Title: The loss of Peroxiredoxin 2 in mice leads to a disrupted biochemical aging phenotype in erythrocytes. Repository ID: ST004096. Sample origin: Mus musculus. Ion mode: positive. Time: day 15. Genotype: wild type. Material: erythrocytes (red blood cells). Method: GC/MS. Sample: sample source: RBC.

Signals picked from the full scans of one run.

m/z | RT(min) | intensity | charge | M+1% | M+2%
210.1 | 15.21 | 8.6e4 | - | - | -
145.6 | 15.21 | 7.8e4 | - | - | -
250.2 | 15.21 | 6.4e4 | - | - | -
279.1 | 15.21 | 6.8e4 | - | - | -
149.3 | 15.21 | 6.7e4 | - | - | -
165.1 | 15.21 | 6.6e4 | - | - | -
115.2 | 15.21 | 6.3e4 | - | - | -
221.1 | 15.22 | 1.7e5 | - | - | -
115.0 | 15.22 | 8.3e4 | - | - | -
117.0 | 15.22 | 7.1e4 | - | - | -
265.1 | 15.22 | 1.9e5 | - | - | -
251.1 | 15.22 | 8.3e4 | - | - | -
340.6 | 15.23 | 1.8e5 | - | - | -
190.5 | 15.23 | 9.3e4 | - | - | -
489.3 | 15.23 | 6.0e4 | - | - | -
430.1 | 15.24 | 9.1e4 | - | - | -
72.4 | 15.24 | 2.5e5 | - | - | -
77.1 | 15.24 | 9.5e4 | - | - | -
149.1 | 15.24 | 1.2e5 | 1 | 10 | 15
117.0 | 15.24 | 6.4e4 | - | - | -
103.0 | 15.25 | 6.6e4 | - | - | -
132.7 | 15.25 | 1.5e5 | - | - | -
135.2 | 15.25 | 9.5e4 | - | - | -
163.1 | 15.25 | 7.1e4 | - | - | -
357.1 | 15.25 | 6.3e4 | 1 | 27 | -
96.3 | 15.26 | 1.3e5 | - | - | -
401.1 | 15.26 | 6.3e4 | - | - | -
189.9 | 15.26 | 6.2e4 | - | - | -
176.5 | 15.26 | 6.1e4 | - | - | -
134.2 | 15.26 | 5.9e4 | - | - | -
192.2 | 15.26 | 1.2e5 | - | - | -
266.1 | 15.26 | 7.2e4 | - | - | -
65.3 | 15.26 | 6.4e4 | - | - | -
179.2 | 15.26 | 6.3e4 | - | - | -
340.0 | 15.27 | 7.1e4 | - | - | -
326.5 | 15.27 | 1.5e5 | - | - | -
268.1 | 15.28 | 7.2e4 | - | - | -
131.2 | 15.28 | 9.7e4 | - | - | -
203.1 | 15.28 | 7.5e4 | - | - | -
71.2 | 15.29 | 6.4e4 | - | - | -
